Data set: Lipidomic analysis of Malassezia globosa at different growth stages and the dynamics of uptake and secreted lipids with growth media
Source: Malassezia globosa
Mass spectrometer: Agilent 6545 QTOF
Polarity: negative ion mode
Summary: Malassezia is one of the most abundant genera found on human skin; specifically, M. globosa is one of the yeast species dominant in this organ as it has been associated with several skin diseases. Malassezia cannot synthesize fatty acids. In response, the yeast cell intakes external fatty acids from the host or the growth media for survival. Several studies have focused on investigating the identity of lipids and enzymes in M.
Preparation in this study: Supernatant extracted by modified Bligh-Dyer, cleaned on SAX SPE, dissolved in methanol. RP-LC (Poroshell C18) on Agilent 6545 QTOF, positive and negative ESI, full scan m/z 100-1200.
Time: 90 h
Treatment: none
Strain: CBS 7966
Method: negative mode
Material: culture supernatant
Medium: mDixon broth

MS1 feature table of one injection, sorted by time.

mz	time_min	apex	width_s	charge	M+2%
480.304	1.86	1.7e3	3	-	-
551.287	1.86	1.7e3	4	-	-
438.335	1.86	2.0e3	3	-	-
827.586	1.86	1.7e3	3	1	-
578.302	1.86	1.1e3	2	-	-
265.149	1.87	3.1e3	2	1	-
293.179	1.87	3.1e3	2	-	-
481.299	1.87	2.9e3	3	1	-
479.302	1.87	2.8e3	4	-	-
421.227	1.87	2.0e3	3	-	-
139.007	1.87	1.7e3	3	-	-
434.297	1.87	1.6e3	4	-	-
809.577	1.87	1.5e3	2	1	-
459.275	1.87	1.4e3	4	1	-
478.304	1.87	1.4e3	4	-	-
579.298	1.87	1.1e3	4	1	35
337.206	1.87	1.1e3	3	-	-
297.154	1.87	1.1e3	3	-	-
471.271	1.87	9.9e2	3	-	-
315.255	1.87	3.1e3	2	-	-
309.175	1.87	1.2e3	3	-	-
353.201	1.87	1.1e3	2	-	-
229.181	1.88	2.3e3	3	1	-
293.213	1.88	1.2e3	3	-	-
119.025	1.88	1.1e3	12	-	-
436.296	1.88	1.1e3	4	-	-
305.105	1.88	1.4e3	3	-	-
811.575	1.88	1.2e3	3	1	-
449.328	1.89	2.4e3	3	-	-
343.250	1.89	1.0e3	4	-	-
170.833	1.90	2.7e3	28	-	-
313.240	1.90	2.1e3	4	-	-
167.836	1.90	1.7e3	6	-	-
415.319	1.92	1.6e3	3	1	-
146.965	1.92	1.0e3	6	-	-
129.021	1.92	1.0e3	6	-	-
316.258	1.92	1.0e3	5	-	-
982.990	1.94	1.8e3	6	1	-
583.026	1.96	1.0e3	3	-	-
202.019	1.97	1.6e3	2	-	-
121.041	1.97	1.1e3	3	-	-
116.025	1.98	1.6e3	2	-	-
130.041	1.98	1.0e3	1	-	-
269.213	1.99	1.3e3	2	-	-
449.246	2.01	1.6e3	2	-	-
327.184	2.01	1.6e3	1	-	-
266.152	2.01	1.3e3	5	-	-
298.157	2.01	1.2e3	5	-	-
470.275	2.01	1.1e3	6	-	-
521.294	2.01	1.1e3	6	-	-
713.519	2.01	3.1e3	3	1	-
321.211	2.01	2.4e3	5	-	-
527.300	2.01	1.6e3	5	-	-
294.183	2.01	1.4e3	5	-	-
473.270	2.01	1.3e3	6	-	-
840.606	2.01	1.2e3	4	-	-
705.466	2.01	1.1e3	5	-	-
1230.175	2.01	1.1e3	4	-	-
461.290	2.01	1.0e3	4	-	-
480.303	2.02	2.7e3	6	-	-
1253.865	2.02	2.2e3	4	1	-
397.227	2.02	1.6e3	2	-	-
485.282	2.02	1.5e3	5	-	-
850.572	2.02	1.4e3	5	-	-
705.532	2.02	1.2e3	3	-	-
339.236	2.02	1.2e3	5	-	-
832.561	2.02	1.0e3	4	-	-
550.291	2.02	3.1e3	4	-	-
791.567	2.02	2.9e3	4	1	24
489.305	2.02	2.5e3	4	1	28
851.569	2.02	2.3e3	5	-	-
508.295	2.02	2.1e3	5	-	-
841.621	2.02	2.1e3	3	1	-
577.303	2.02	1.8e3	4	-	-
555.297	2.02	1.8e3	4	-	-
835.574	2.02	1.6e3	4	-	-
526.301	2.02	1.4e3	6	-	-
489.260	2.02	1.4e3	2	-	-
846.504	2.02	1.2e3	3	-	-
1312.286	2.02	1.2e3	5	-	-
1629.098	2.02	1.1e3	6	-	-
285.208	2.02	1.0e3	7	-	-
471.271	2.03	3.1e3	6	1	-
476.302	2.03	2.9e3	5	-	-
275.169	2.03	2.5e3	5	1	-
553.298	2.03	2.1e3	4	-	-
448.309	2.03	1.8e3	4	-	-
462.293	2.03	1.5e3	6	-	-
554.301	2.03	1.5e3	4	-	-
477.306	2.03	1.5e3	6	-	-
354.266	2.03	1.5e3	3	-	-
777.572	2.03	1.4e3	3	-	-
527.150	2.03	1.3e3	6	-	-
1209.856	2.03	1.2e3	4	1	48
777.686	2.03	1.2e3	2	-	-
369.264	2.03	1.2e3	6	1	-
548.307	2.03	1.1e3	6	-	-
388.615	2.03	1.0e3	3	-	-
532.297	2.03	2.2e3	3	-	-
525.287	2.03	2.2e3	4	-	-
1220.838	2.03	2.0e3	5	-	-
511.294	2.03	2.0e3	4	1	-
327.182	2.03	1.8e3	2	-	-
464.291	2.03	1.7e3	5	-	-
529.150	2.03	1.3e3	3	-	-
778.529	2.03	1.3e3	3	1	-
790.569	2.03	1.0e3	4	-	-
1235.808	2.03	1.0e3	5	-	-
533.294	2.04	3.1e3	4	1	23
504.301	2.04	2.8e3	4	-	-
506.296	2.04	2.8e3	5	-	-
552.295	2.04	2.5e3	4	-	-
732.498	2.04	2.3e3	5	-	-
381.233	2.04	2.3e3	5	1	-
313.167	2.04	2.1e3	5	-	-
831.559	2.04	1.7e3	4	-	-
405.279	2.04	1.3e3	3	-	-
469.285	2.04	1.0e3	5	-	-
838.586	2.04	3.0e3	3	1	-
826.590	2.04	2.5e3	5	-	-
879.581	2.04	1.9e3	4	1	69
477.286	2.04	1.9e3	4	-	-
491.211	2.04	1.8e3	5	1	-
431.267	2.04	1.7e3	4	-	-
509.291	2.04	1.7e3	4	-	-
1219.836	2.04	1.6e3	5	-	-
529.304	2.04	1.3e3	5	-	-
524.290	2.04	1.2e3	5	-	-
531.301	2.04	1.2e3	3	-	-
515.307	2.04	1.0e3	5	-	-
498.290	2.05	2.8e3	5	1	-
1213.819	2.05	2.3e3	5	1	-
1252.864	2.05	1.6e3	4	-	-
497.293	2.05	1.5e3	4	-	-
391.871	2.05	1.2e3	3	-	-
368.246	2.05	1.2e3	4	-	-
845.501	2.05	1.2e3	5	-	-
456.289	2.05	1.0e3	4	-	-
353.201	2.06	2.9e3	5	-	-
689.447	2.06	1.4e3	5	1	-
549.302	2.06	1.3e3	6	-	-
382.260	2.06	1.2e3	2	-	-
849.570	2.06	1.1e3	5	-	-
510.336	2.06	1.0e3	7	-	-
459.274	2.06	2.2e3	7	-	-
303.201	2.06	2.0e3	5	-	-
542.297	2.06	1.6e3	5	-	-
425.259	2.06	1.3e3	5	-	-
441.255	2.06	1.2e3	5	-	-
204.017	2.07	2.4e3	2	-	-
478.304	2.07	1.9e3	7	-	-
341.204	2.07	1.4e3	2	-	-
733.500	2.07	1.0e3	5	-	-
457.274	2.07	2.2e3	4	-	-
822.588	2.07	1.6e3	3	1	-
476.263	2.07	1.5e3	3	-	-
369.267	2.07	1.3e3	7	-	-
523.303	2.08	1.4e3	3	1	45
449.245	2.08	1.7e3	2	-	-
157.016	2.08	1.2e3	6	-	-
496.285	2.08	1.1e3	2	-	-
179.014	2.08	1.0e3	2	-	-
493.292	2.09	1.0e3	3	-	-
241.181	2.11	2.1e3	3	-	-
119.025	2.12	1.3e3	6	-	-
130.041	2.12	1.2e3	2	-	-
341.252	2.13	1.1e3	3	-	-
107.025	2.15	1.7e3	2	-	-
447.313	2.17	2.3e3	3	-	-
448.315	2.17	1.3e3	2	-	-
389.271	2.17	1.2e3	5	-	-
223.798	2.19	1.7e3	7	-	-
221.800	2.19	1.2e3	11	-	-
146.965	2.20	1.2e3	6	-	-
157.015	2.23	1.2e3	4	-	-
176.020	2.24	1.1e3	3	-	-
449.329	2.26	2.9e3	3	1	-
311.223	2.26	1.0e3	5	-	-
359.243	2.27	1.5e3	3	1	-
171.832	2.29	1.9e3	10	-	-
389.271	2.29	1.2e3	3	-	-
125.900	2.32	2.9e3	40	-	-
246.027	2.34	1.0e3	4	-	-
248.024	2.36	1.1e3	3	-	-
221.024	2.39	1.2e3	3	-	-
271.229	2.42	2.3e3	3	-	-
243.197	2.44	2.5e3	4	1	-
419.282	2.44	1.4e3	4	-	-
176.020	2.45	1.3e3	3	-	-
417.266	2.46	1.3e3	4	-	-
167.836	2.47	2.0e3	7	-	-
177.017	2.47	1.3e3	2	-	-
293.213	2.48	1.2e3	4	-	-
397.228	2.49	2.3e3	4	-	-
334.240	2.49	2.1e3	3	1	-
132.013	2.50	1.7e3	10	-	-
299.224	2.53	1.5e3	4	-	-
295.229	2.54	2.4e3	4	1	-
155.874	2.55	1.1e3	5	-	-
221.800	2.55	1.4e3	13	-	-
463.348	2.56	1.0e3	3	-	-
463.344	2.57	1.2e3	4	-	-
248.024	2.57	1.2e3	7	-	-
838.585	2.58	1.1e3	4	1	-
419.282	2.58	1.3e3	4	-	-
201.023	2.60	1.0e3	4	-	-
203.016	2.62	1.9e3	19	-	-
441.254	2.62	1.5e3	4	1	-
180.924	2.63	9.9e2	3	-	-
133.010	2.64	2.4e3	9	-	-
175.004	2.67	1.0e3	2	-	-
243.197	2.68	3.0e3	3	1	-
360.256	2.69	2.1e3	4	-	-
157.016	2.69	1.5e3	8	-	-
298.241	2.71	1.7e3	4	-	-
854.581	2.72	3.1e3	4	1	23
251.203	2.72	2.2e3	3	-	-
293.213	2.72	1.6e3	7	-	-
299.224	2.72	1.1e3	5	-	-
295.229	2.73	2.0e3	4	-	-
218.932	2.73	1.0e3	3	-	-
982.990	2.74	3.0e3	44	-	-
225.796	2.75	1.3e3	3	-	-
485.281	2.75	1.1e3	3	-	-
173.829	2.75	1.0e3	2	-	-
246.027	2.75	1.0e3	7	-	-
107.025	2.79	1.7e3	2	-	-
155.874	2.79	1.3e3	5	-	-
175.022	2.80	1.2e3	3	-	-
476.340	2.80	1.0e3	4	-	-
269.213	2.86	1.7e3	4	-	-
311.170	2.87	2.3e3	5	1	-
339.201	2.87	1.9e3	5	-	-
464.292	2.87	1.2e3	2	-	-
573.333	2.87	1.1e3	3	-	-
487.269	2.87	1.0e3	3	-	-
507.296	2.87	1.0e3	3	-	-
463.289	2.88	2.1e3	4	-	-
297.244	2.88	2.6e3	4	-	-
384.256	2.88	1.9e3	4	-	-
455.259	2.88	1.9e3	3	1	58
113.003	2.88	1.1e3	2	-	-
293.179	2.88	1.1e3	4	-	-
139.007	2.88	1.0e3	2	-	-
385.259	2.90	1.1e3	3	-	-
182.989	2.91	1.1e3	5	-	-
955.972	2.93	1.5e3	5	-	-
169.834	2.97	2.3e3	5	-	-
1055.866	2.97	1.0e3	7	-	-
129.021	2.98	1.1e3	1	-	-
797.559	3.00	1.6e3	4	-	-
221.800	3.01	1.3e3	2	-	-
404.244	3.01	1.1e3	3	-	-
372.232	3.02	1.1e3	2	-	-
424.270	3.03	1.0e3	3	-	-
497.097	3.03	1.1e3	3	-	-
247.023	3.03	1.0e3	2	-	-
369.277	3.04	1.2e3	4	-	-
380.263	3.04	1.3e3	4	-	-
116.025	3.05	1.3e3	2	-	-
221.024	3.07	1.1e3	4	-	-
854.581	3.08	2.2e3	4	-	-
342.266	3.08	1.4e3	4	-	-
855.583	3.09	1.1e3	3	1	-
797.560	3.10	1.4e3	3	-	-
433.296	3.12	1.2e3	4	-	-
109.041	3.14	1.7e3	9	-	-
250.146	3.15	2.1e3	4	-	-
257.213	3.16	2.0e3	5	1	-
114.936	3.16	1.2e3	16	-	-
130.041	3.18	1.2e3	2	-	-
246.026	3.20	1.0e3	3	-	-
132.013	3.24	1.8e3	9	-	-
337.260	3.25	1.1e3	7	-	-
443.351	3.27	1.1e3	4	1	-
113.003	3.29	1.0e3	3	-	-
291.198	3.35	2.2e3	5	-	-
175.022	3.35	1.1e3	4	-	-
295.229	3.37	2.5e3	7	1	-
248.025	3.39	1.1e3	3	-	-
157.872	3.39	1.1e3	3	-	-
130.000	3.39	1.0e3	3	-	-
836.570	3.40	1.0e3	5	1	-
375.292	3.41	2.5e3	4	-	-
421.298	3.44	2.9e3	5	1	-
177.016	3.47	1.3e3	5	-	-
182.988	3.47	1.1e3	4	-	-
395.293	3.49	1.6e3	4	-	-
220.027	3.49	1.4e3	7	-	-
297.245	3.50	2.1e3	4	-	-
160.008	3.50	1.1e3	2	-	-
125.900	3.54	3.0e3	8	-	-
312.255	3.55	1.3e3	4	-	-
368.282	3.55	1.6e3	3	1	-
109.041	3.57	1.4e3	3	-	-
436.316	3.57	1.2e3	4	-	-
201.023	3.58	1.3e3	4	-	-
202.019	3.60	2.4e3	16	-	-
219.031	3.60	1.4e3	1	-	-
350.272	3.61	1.3e3	5	-	-
155.874	3.63	1.6e3	1	-	-
157.871	3.64	1.1e3	6	-	-
174.828	3.64	2.0e3	8	-	-
353.214	3.65	1.4e3	4	1	-
362.271	3.66	2.8e3	4	1	-
248.025	3.67	1.2e3	6	-	-
182.989	3.69	1.3e3	6	-	-
795.542	3.70	1.1e3	3	1	-
174.025	3.70	1.1e3	3	-	-
370.214	3.73	1.1e3	4	-	-
428.265	3.73	1.0e3	3	-	-
356.263	3.74	3.1e3	3	1	-
397.234	3.74	1.9e3	4	1	-
425.270	3.74	1.9e3	4	-	-
473.097	3.75	2.3e3	4	1	65
647.501	3.75	2.1e3	4	1	-
339.201	3.75	2.0e3	5	-	-
139.007	3.75	1.2e3	4	-	-
446.274	3.75	1.0e3	3	-	-
348.233	3.75	2.9e3	3	1	36
311.170	3.75	2.4e3	7	1	-
380.243	3.75	2.2e3	4	1	-
338.252	3.76	3.1e3	3	-	-
325.186	3.76	2.9e3	4	-	-
426.250	3.76	2.7e3	4	-	-
268.266	3.76	2.2e3	3	-	-
399.273	3.76	2.0e3	3	-	-
565.302	3.76	1.4e3	3	1	-
293.179	3.76	1.3e3	5	-	-
116.025	3.76	1.2e3	4	-	-
265.149	3.76	1.1e3	4	-	-
470.275	3.76	1.1e3	4	1	-
355.267	3.76	1.0e3	3	-	-
426.267	3.76	1.9e3	5	-	-
451.308	3.76	1.8e3	4	1	-
401.273	3.76	1.3e3	4	-	-
295.229	3.80	1.6e3	5	-	-
171.831	3.80	1.6e3	3	-	-
107.025	3.82	1.3e3	8	-	-
381.233	3.82	2.3e3	4	1	-
119.025	3.82	1.2e3	5	-	-
132.013	3.85	2.0e3	2	-	-
339.328	3.85	1.1e3	2	-	-
248.023	3.85	1.0e3	4	-	-
168.836	3.87	2.6e3	14	-	-
247.025	3.89	1.1e3	2	-	-
105.017	3.91	1.1e3	12	-	-
409.309	3.91	1.0e3	5	-	-
982.990	3.92	2.9e3	24	-	-
174.024	3.97	1.1e3	2	-	-
203.016	3.98	2.6e3	29	-	-
201.023	3.98	1.2e3	3	-	-
225.796	4.00	1.2e3	2	-	-
879.611	4.00	1.1e3	5	1	-
299.260	4.03	3.0e3	3	1	-
473.285	4.05	1.1e3	3	-	-
172.830	4.06	3.1e3	38	-	-
387.238	4.09	1.5e3	5	-	-
343.231	4.10	1.6e3	4	-	-
129.021	4.10	1.0e3	4	-	-
385.240	4.11	1.7e3	5	-	-
297.226	4.12	1.6e3	6	1	-
247.025	4.12	1.2e3	9	-	-
384.243	4.12	1.4e3	4	-	-
225.223	4.13	1.3e3	4	-	-
795.543	4.13	1.1e3	4	-	-
425.260	4.13	1.6e3	5	1	-
221.024	4.15	1.0e3	3	-	-
113.003	4.16	1.1e3	7	-	-
249.021	4.17	1.1e3	6	-	-
180.924	4.17	1.0e3	1	-	-
219.029	4.18	1.1e3	2	-	-
316.259	4.20	1.1e3	4	-	-
321.212	4.21	1.6e3	4	-	-
315.255	4.22	2.3e3	5	-	-
299.202	4.23	1.5e3	4	-	-
426.286	4.24	3.1e3	3	1	-
364.268	4.24	2.0e3	5	-	-
423.249	4.24	1.4e3	5	-	-
451.286	4.24	1.2e3	6	-	-
139.007	4.24	1.1e3	2	-	-
382.278	4.25	2.8e3	4	1	-
406.259	4.25	2.1e3	5	-	-
107.025	4.25	1.8e3	5	-	-
425.289	4.25	1.4e3	4	-	-
113.003	4.25	1.3e3	7	-	-
374.248	4.25	2.3e3	4	1	33
452.282	4.25	1.8e3	3	1	43
452.265	4.25	1.6e3	3	-	-
699.532	4.25	1.5e3	3	1	-
339.309	4.25	1.2e3	5	-	-
297.244	4.25	1.2e3	4	-	-
444.300	4.25	1.2e3	3	-	-
294.281	4.25	1.1e3	4	-	-
401.267	4.26	2.9e3	4	-	-
499.112	4.26	1.7e3	3	1	72
293.180	4.26	1.0e3	5	-	-
496.290	4.27	1.0e3	5	1	-
269.213	4.28	2.1e3	4	-	-
219.029	4.28	1.3e3	2	-	-
